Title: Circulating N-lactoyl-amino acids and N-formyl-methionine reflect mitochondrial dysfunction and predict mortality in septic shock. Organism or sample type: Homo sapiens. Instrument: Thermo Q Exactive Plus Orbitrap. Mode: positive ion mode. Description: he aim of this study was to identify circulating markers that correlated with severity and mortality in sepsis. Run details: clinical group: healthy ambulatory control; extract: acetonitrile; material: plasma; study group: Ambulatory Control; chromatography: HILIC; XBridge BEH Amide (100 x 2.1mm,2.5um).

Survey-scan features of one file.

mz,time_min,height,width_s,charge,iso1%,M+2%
100.039,5.29,4.8e4,14,-,-,-
155.070,5.29,4.5e4,8,-,-,-
126.066,5.29,3.8e4,10,-,-,-
217.107,5.29,3.7e4,7,-,-,-
417.198,5.31,7.5e5,6,1,20,-
120.066,5.31,2.8e5,14,-,-,-
228.098,5.31,2.3e5,5,-,-,-
267.109,5.31,2.1e5,4,-,-,-
176.092,5.31,7.1e4,10,-,-,-
101.071,5.31,7.0e4,19,-,-,-
87.046,5.31,6.2e4,20,-,-,-
172.097,5.31,5.3e4,10,-,-,-
124.039,5.31,4.8e4,15,-,-,-
82.053,5.31,4.0e4,7,-,-,-
173.129,5.31,3.9e4,6,-,-,-
158.081,5.31,3.7e4,10,-,-,-
233.063,5.33,1.1e6,6,-,-,-
88.076,5.33,4.3e5,15,-,-,-
75.055,5.33,2.7e5,14,-,-,-
202.069,5.33,2.5e5,11,-,-,-
170.093,5.33,1.7e5,13,-,-,-
349.073,5.33,1.4e5,7,-,-,-
355.093,5.33,9.2e4,5,-,-,-
76.076,5.33,5.6e4,7,-,-,-
187.144,5.33,5.4e4,8,-,-,-
226.155,5.33,5.2e4,5,-,-,-
117.066,5.35,1.0e6,5,1,7,-
213.000,5.35,7.6e5,5,-,-,-
166.086,5.35,7.1e5,6,1,15,-
93.065,5.35,5.8e5,5,-,-,-
159.077,5.35,4.2e5,5,-,-,-
131.082,5.35,2.8e5,5,-,-,-
403.010,5.35,2.6e5,4,-,-,-
396.039,5.35,2.2e5,4,-,-,-
218.081,5.35,1.3e5,6,-,-,-
104.992,5.35,9.9e4,11,-,-,-
175.144,5.35,5.7e4,5,-,-,-
158.118,5.35,5.5e4,17,-,-,-
230.186,5.35,5.3e4,7,-,-,-
120.011,5.35,4.3e4,5,-,-,-
182.118,5.35,4.1e4,5,-,-,-
160.097,5.37,7.9e5,6,1,7,-
228.974,5.37,3.4e5,4,-,-,-
268.052,5.37,2.8e5,5,-,-,-
249.037,5.37,1.9e5,4,-,-,-
375.098,5.37,1.8e5,8,-,-,-
224.044,5.37,1.4e5,4,-,-,-
227.045,5.37,1.4e5,5,-,-,-
446.136,5.37,1.0e5,6,-,-,-
283.063,5.39,7.0e5,5,-,-,-
129.066,5.39,6.7e5,12,-,-,-
230.175,5.39,4.9e5,5,-,-,-
200.128,5.39,1.1e5,5,-,-,-
192.102,5.39,9.5e4,10,-,-,-
414.744,5.41,2.2e5,5,-,-,-
282.903,5.41,2.1e5,7,-,-,-
152.048,5.41,1.2e5,5,-,-,-
281.090,5.41,6.3e4,5,-,-,-
184.074,5.43,6.9e5,5,-,-,-
244.948,5.43,3.6e5,7,-,-,-
200.068,5.43,3.5e5,5,-,-,-
198.053,5.43,3.4e5,5,-,-,-
186.053,5.43,3.4e5,5,-,-,-
204.042,5.43,2.6e5,5,-,-,-
263.003,5.43,2.5e5,7,-,-,-
179.982,5.43,2.1e5,6,-,-,-
212.956,5.43,6.5e4,5,-,-,-
374.809,5.45,9.8e5,14,-,-,-
176.867,5.45,6.1e5,7,-,-,-
256.982,5.45,5.3e5,11,-,-,-
84.911,5.45,4.9e5,15,-,-,-
668.737,5.45,4.1e5,7,1,34,49
532.807,5.45,4.0e5,14,-,-,-
376.806,5.45,3.6e5,14,-,-,-
412.764,5.45,3.4e5,7,-,-,-
274.910,5.45,3.3e5,15,-,-,-
268.982,5.45,3.3e5,5,-,-,-
220.941,5.45,3.2e5,7,-,-,-
474.765,5.45,3.0e5,8,-,-,-
336.853,5.45,3.0e5,15,-,-,-
356.855,5.45,2.9e5,10,-,-,-
632.759,5.45,2.8e5,6,-,-,-
138.933,5.45,2.7e5,13,-,-,-
768.717,5.45,2.5e5,8,-,-,-
169.961,5.45,2.3e5,5,-,-,-
166.951,5.45,2.3e5,12,-,-,-
416.895,5.45,2.1e5,7,-,-,-
182.058,5.45,2.1e5,5,-,-,-
670.717,5.45,1.9e5,6,-,-,-
526.772,5.45,1.9e5,13,-,-,-
232.074,5.45,1.7e5,8,-,-,-
454.832,5.45,1.7e5,6,-,-,-
572.741,5.45,1.6e5,7,-,-,-
191.982,5.45,1.4e5,6,-,-,-
314.845,5.45,1.2e5,6,-,-,-
634.761,5.45,1.2e5,15,-,-,-
534.786,5.45,1.2e5,13,-,-,-
552.809,5.45,9.4e4,5,-,-,-
634.740,5.45,7.7e4,5,-,-,-
560.728,5.45,5.7e4,5,-,-,-
486.838,5.47,1.0e6,10,1,9,36
177.879,5.47,8.6e5,14,-,-,-
472.786,5.47,8.5e5,7,-,-,-
122.925,5.47,8.4e5,13,-,-,-
532.845,5.47,8.1e5,6,-,-,-
414.897,5.47,7.2e5,7,-,-,-
434.867,5.47,7.1e5,10,-,-,-
318.879,5.47,7.1e5,10,-,-,-
822.780,5.47,6.3e5,6,-,-,-
630.782,5.47,6.3e5,7,-,-,-
862.715,5.47,6.1e5,6,1,28,79
824.778,5.47,6.1e5,6,-,-,-
194.905,5.47,6.1e5,13,-,-,-
112.896,5.47,5.4e5,13,-,-,-
630.823,5.47,5.4e5,5,-,-,-
178.880,5.47,4.9e5,14,-,-,-
214.084,5.47,4.8e5,6,-,-,-
77.927,5.47,4.8e5,13,-,-,-
962.685,5.47,4.4e5,5,-,-,-
474.784,5.47,4.3e5,7,-,-,-
220.902,5.47,4.2e5,13,-,-,-
512.875,5.47,4.1e5,6,-,-,-
388.861,5.47,4.1e5,12,-,-,-
960.692,5.47,3.9e5,5,-,-,-
766.714,5.47,3.9e5,6,-,-,-
428.796,5.47,3.8e5,14,-,-,-
294.880,5.47,3.7e5,12,-,-,-
608.718,5.47,3.4e5,6,-,-,-
804.672,5.47,3.2e5,7,-,-,-
432.851,5.47,3.1e5,7,-,-,-
376.825,5.47,3.0e5,13,-,-,-
632.783,5.47,2.7e5,13,-,-,-
706.695,5.47,2.5e5,5,-,-,-
586.813,5.47,2.5e5,6,-,-,-
708.694,5.47,2.2e5,5,-,-,-
687.724,5.47,2.1e5,5,-,-,-
610.851,5.47,2.1e5,6,-,-,-
510.741,5.47,2.0e5,6,-,-,-
618.771,5.47,2.0e5,7,-,-,-
534.805,5.47,2.0e5,7,-,-,-
638.739,5.47,1.9e5,6,-,-,-
572.761,5.47,1.9e5,13,-,-,-
416.855,5.47,1.8e5,7,-,-,-
728.799,5.47,1.6e5,6,-,-,-
236.903,5.47,1.6e5,10,-,-,-
390.858,5.47,1.6e5,10,-,-,-
637.740,5.47,1.6e5,8,-,-,-
736.713,5.47,1.6e5,8,-,-,-
610.717,5.47,1.6e5,12,-,-,-
514.833,5.47,1.5e5,10,-,-,-
434.830,5.47,1.5e5,7,-,-,-
624.749,5.47,1.5e5,9,-,-,-
572.780,5.47,1.4e5,5,-,-,-
124.923,5.47,1.2e5,13,-,-,-
717.739,5.47,1.2e5,8,-,-,-
83.222,5.47,1.2e5,10,-,-,-
176.955,5.47,1.1e5,12,-,-,-
123.920,5.47,1.1e5,10,-,-,-
392.968,5.47,1.0e5,5,-,-,-
355.012,5.47,1.0e5,6,-,-,-
176.850,5.47,9.3e4,12,-,-,-
222.900,5.47,9.1e4,12,-,-,-
650.785,5.47,9.0e4,5,-,-,-
176.795,5.47,8.9e4,5,-,-,-
276.908,5.47,7.3e4,12,-,-,-
584.815,5.49,4.9e5,10,-,-,-
176.882,5.49,3.3e5,12,-,-,-
185.939,5.49,3.3e5,5,-,-,-
179.877,5.49,2.2e5,14,-,-,-
474.803,5.49,1.9e5,13,-,-,-
140.942,5.49,1.7e5,12,-,-,-
176.888,5.49,1.3e5,13,-,-,-
136.071,5.49,1.1e5,10,-,-,-
137.818,5.49,9.6e4,9,-,-,-
722.727,5.49,8.1e4,9,-,-,-
338.870,5.49,7.2e4,8,-,-,-
132.066,5.51,1.0e6,6,-,-,-
660.863,5.51,6.6e5,6,-,-,-
207.978,5.51,5.7e5,6,-,-,-
176.868,5.51,5.4e5,15,-,-,-
121.923,5.51,4.3e5,13,-,-,-
756.839,5.51,4.2e5,6,-,-,-
332.911,5.51,3.3e5,12,-,-,-
234.901,5.51,2.5e5,12,-,-,-
753.828,5.51,2.4e5,6,-,-,-
79.990,5.51,2.0e5,16,-,-,-
176.864,5.51,1.9e5,12,-,-,-
320.877,5.51,1.8e5,12,-,-,-
851.805,5.51,1.6e5,6,-,-,-
265.035,5.51,1.5e5,5,-,-,-
755.827,5.51,1.2e5,5,-,-,-
235.039,5.51,1.1e5,10,-,-,-
434.849,5.51,1.0e5,12,-,-,-
96.934,5.51,9.2e4,14,-,-,-
121.916,5.51,8.1e4,10,-,-,-
234.799,5.51,7.4e4,8,-,-,-
221.933,5.53,1.1e6,6,-,-,-
491.934,5.53,1.0e6,5,-,-,-
401.856,5.53,9.2e5,6,-,-,-
395.955,5.53,9.1e5,3,-,-,-
592.922,5.53,8.1e5,6,-,-,-
461.896,5.53,8.0e5,6,-,-,-
690.899,5.53,7.8e5,5,-,-,-
297.978,5.53,7.7e5,5,-,-,-
494.945,5.53,6.5e5,3,-,-,-
300.989,5.53,6.1e5,3,-,-,-
176.869,5.53,5.7e5,13,-,-,-
684.879,5.53,5.5e5,3,-,-,-
324.918,5.53,5.5e5,6,-,-,-
306.889,5.53,5.3e5,6,-,-,-
689.889,5.53,5.2e5,5,-,-,-
398.965,5.53,5.0e5,5,-,-,-
488.924,5.53,4.6e5,3,-,-,-
303.879,5.53,4.2e5,5,-,-,-
591.910,5.53,4.2e5,5,-,-,-
502.843,5.53,4.0e5,7,-,-,-
366.912,5.53,4.0e5,5,-,-,-
368.927,5.53,3.9e5,6,-,-,-
363.902,5.53,3.5e5,5,-,-,-
499.833,5.53,3.4e5,6,-,-,-
136.951,5.53,3.3e5,8,-,-,-
698.797,5.53,3.2e5,6,-,-,-
403.853,5.53,2.9e5,6,-,-,-
406.864,5.53,2.9e5,7,-,-,-
562.863,5.53,2.7e5,6,-,-,-
600.820,5.53,2.6e5,6,-,-,-
94.927,5.53,2.5e5,14,-,-,-
226.941,5.53,2.5e5,5,-,-,-
796.772,5.53,2.3e5,5,-,-,-
559.853,5.53,2.3e5,6,-,-,-
420.897,5.53,2.2e5,5,-,-,-
695.786,5.53,2.2e5,5,-,-,-
109.917,5.53,2.0e5,13,-,-,-
234.933,5.53,2.0e5,10,-,-,-
597.810,5.53,1.9e5,5,-,-,-
564.882,5.53,1.9e5,5,-,-,-
758.838,5.53,1.8e5,5,-,-,-
365.916,5.53,1.8e5,5,-,-,-
504.822,5.53,1.8e5,6,-,-,-
403.835,5.53,1.7e5,5,-,-,-
520.872,5.53,1.4e5,6,-,-,-
348.957,5.53,1.3e5,5,-,-,-
501.812,5.53,1.3e5,6,-,-,-
700.796,5.53,1.3e5,5,-,-,-
180.878,5.53,1.2e5,12,-,-,-
662.860,5.53,1.2e5,5,-,-,-
533.849,5.53,9.5e4,6,-,-,-
321.908,5.55,4.2e5,6,-,-,-
136.957,5.55,2.3e5,9,-,-,-
657.829,5.55,2.1e5,7,-,-,-
504.841,5.55,1.9e5,7,-,-,-
464.887,5.55,1.9e5,7,-,-,-
406.845,5.55,1.7e5,5,-,-,-
345.947,5.55,1.3e5,5,-,-,-
362.855,5.55,1.3e5,7,-,-,-
417.887,5.55,1.2e5,5,-,-,-
182.888,5.55,1.1e5,12,-,-,-
659.809,5.55,1.0e5,8,-,-,-
616.850,5.55,9.2e4,5,-,-,-
138.920,5.57,9.6e5,17,-,-,-
213.006,5.57,9.3e5,5,-,-,-
305.966,5.57,7.6e5,5,-,-,-
343.981,5.57,7.3e5,5,-,-,-
155.041,5.57,5.6e5,5,-,-,-
209.987,5.57,4.8e5,5,-,-,-
172.031,5.57,4.4e5,5,-,-,-
136.887,5.57,2.9e5,12,-,-,-
98.926,5.57,2.6e5,15,-,-,-
248.002,5.57,2.5e5,3,-,-,-
114.893,5.57,1.9e5,13,-,-,-
140.918,5.57,1.6e5,17,-,-,-
351.099,5.57,9.4e4,12,-,-,-
208.048,5.59,5.6e5,8,-,-,-
412.764,5.59,4.2e5,7,-,-,-
570.762,5.59,3.8e5,5,-,-,-
136.924,5.59,2.9e5,7,-,-,-
234.840,5.59,2.7e5,10,-,-,-
136.959,5.59,2.4e5,13,-,-,-
227.949,5.59,2.4e5,3,-,-,-
414.762,5.59,2.1e5,15,-,-,-
154.063,5.59,1.7e5,6,-,-,-
216.064,5.59,1.5e5,5,-,-,-
476.763,5.59,1.2e5,14,-,-,-
405.079,5.61,6.7e5,5,-,-,-
574.720,5.61,1.2e5,5,-,-,-
208.119,5.63,1.0e6,6,-,-,-
314.787,5.63,8.5e5,9,-,-,-
118.061,5.63,6.7e5,6,-,-,-
210.122,5.63,2.9e5,6,-,-,-
370.754,5.63,1.6e5,8,-,-,-
251.019,5.63,1.4e5,5,-,-,-
72.081,5.63,9.3e4,5,-,-,-
540.392,5.65,9.6e5,4,-,-,-
276.832,5.65,8.4e5,8,-,-,-
232.842,5.65,8.3e5,12,-,-,-
175.108,5.65,6.8e5,6,-,-,-
376.788,5.65,6.8e5,8,-,-,-
178.951,5.65,4.9e5,6,-,-,-
288.075,5.65,4.5e5,5,-,-,-
316.786,5.65,3.4e5,9,-,-,-
576.700,5.65,2.9e5,5,-,-,-
213.064,5.65,2.7e5,5,-,-,-
378.786,5.65,2.6e5,5,-,-,-
278.830,5.65,2.5e5,9,-,-,-
414.744,5.65,2.5e5,7,-,-,-
162.042,5.65,2.2e5,6,-,-,-
201.066,5.65,1.8e5,7,-,-,-
514.700,5.65,1.2e5,5,-,-,-
246.237,5.67,9.0e5,5,-,-,-
132.102,5.67,7.8e5,4,-,-,-
237.181,5.67,7.7e5,5,-,-,-
233.933,5.67,6.6e5,5,-,-,-
197.975,5.67,4.6e5,5,-,-,-
111.148,5.67,4.5e5,6,-,-,-
333.889,5.67,3.0e5,5,-,-,-
476.744,5.67,2.7e5,7,-,-,-
84.044,5.67,1.6e5,6,-,-,-
136.022,5.67,1.3e5,9,-,-,-
152.037,5.67,1.2e5,7,-,-,-
86.060,5.67,1.1e5,5,-,-,-
176.128,5.67,1.0e5,5,-,-,-
438.788,5.67,8.5e4,6,-,-,-
91.054,5.67,8.2e4,10,-,-,-
125.071,5.67,7.0e4,5,-,-,-
170.093,5.69,9.1e5,10,-,-,-
132.077,5.69,8.3e5,5,-,-,-
355.012,5.69,6.9e5,6,-,-,-
102.091,5.69,6.6e5,6,-,-,-
103.039,5.69,5.9e5,6,-,-,-
160.134,5.69,5.0e5,5,-,-,-
118.086,5.69,4.9e5,5,-,-,-
116.107,5.69,2.9e5,7,-,-,-
85.028,5.69,2.6e5,5,-,-,-
199.001,5.69,1.5e5,6,-,-,-
188.176,5.69,1.1e5,7,-,-,-
100.112,5.69,1.0e5,6,-,-,-
100.076,5.69,9.1e4,8,-,-,-
104.071,5.69,9.0e4,5,-,-,-
135.081,5.69,7.7e4,9,-,-,-
83.060,5.71,7.0e5,5,-,-,-
194.118,5.71,1.9e5,6,-,-,-
229.155,5.71,1.8e5,5,-,-,-
118.123,5.71,1.5e5,6,-,-,-
124.087,5.71,1.4e5,9,-,-,-
81.045,5.71,6.5e4,7,-,-,-
180.003,5.72,6.3e5,5,-,-,-
274.910,5.72,4.9e5,5,-,-,-
78.046,5.74,1.1e6,6,-,-,-
636.946,5.74,1.0e6,7,-,-,-
98.058,5.74,9.4e5,5,-,-,-
282.071,5.74,8.3e5,6,-,-,-
76.039,5.74,8.2e5,5,-,-,-
125.021,5.74,7.4e5,6,-,-,-
291.127,5.74,7.2e5,7,-,-,-
122.964,5.74,7.2e5,6,-,-,-
299.984,5.74,6.5e5,5,-,-,-
348.100,5.74,5.5e5,10,-,-,-
246.033,5.74,4.8e5,6,-,-,-
734.922,5.74,3.1e5,8,-,-,-
652.919,5.74,2.7e5,7,-,-,-
555.986,5.76,1.1e6,5,-,-,-
554.943,5.76,1.0e6,7,-,-,-
694.025,5.76,1.0e6,3,-,-,-
696.031,5.76,1.0e6,5,-,-,-
553.980,5.76,9.1e5,6,-,-,-
546.955,5.76,8.9e5,7,-,-,-
637.989,5.76,8.5e5,3,-,-,-
87.977,5.76,7.7e5,34,-,-,-
471.976,5.76,7.6e5,6,-,-,-
328.035,5.76,7.4e5,6,-,-,-
301.035,5.76,7.3e5,8,-,-,-
301.990,5.76,7.2e5,7,-,-,-
776.990,5.76,7.0e5,5,-,-,-
718.948,5.76,6.4e5,9,-,-,-
547.477,5.76,5.8e5,5,-,-,-
776.027,5.76,5.6e5,5,-,-,-
506.476,5.76,5.1e5,5,-,-,-
430.104,5.76,4.7e5,8,-,-,-
357.157,5.76,4.5e5,7,-,-,-
410.038,5.76,3.7e5,5,-,-,-
858.992,5.76,3.6e5,7,-,-,-
534.493,5.76,3.6e5,7,-,-,-
505.473,5.76,3.6e5,5,-,-,-
439.160,5.76,3.4e5,8,-,-,-
216.022,5.76,2.8e5,5,-,-,-
882.954,5.76,2.7e5,8,-,-,-
383.993,5.76,2.2e5,5,-,-,-
380.027,5.76,2.1e5,6,-,-,-
228.022,5.78,1.0e6,20,-,-,-
575.977,5.78,9.4e5,8,-,-,-
298.025,5.78,8.8e5,7,-,-,-
128.948,5.78,8.1e5,17,-,-,-
336.986,5.78,8.0e5,13,-,-,-
534.975,5.78,7.8e5,6,-,-,-
710.961,5.78,7.2e5,6,-,-,-
576.499,5.78,7.1e5,6,-,-,-
78.107,5.78,5.3e5,5,-,-,-
616.978,5.78,5.3e5,11,-,-,-
761.519,5.78,5.2e5,6,-,-,-
751.962,5.78,4.5e5,8,-,-,-
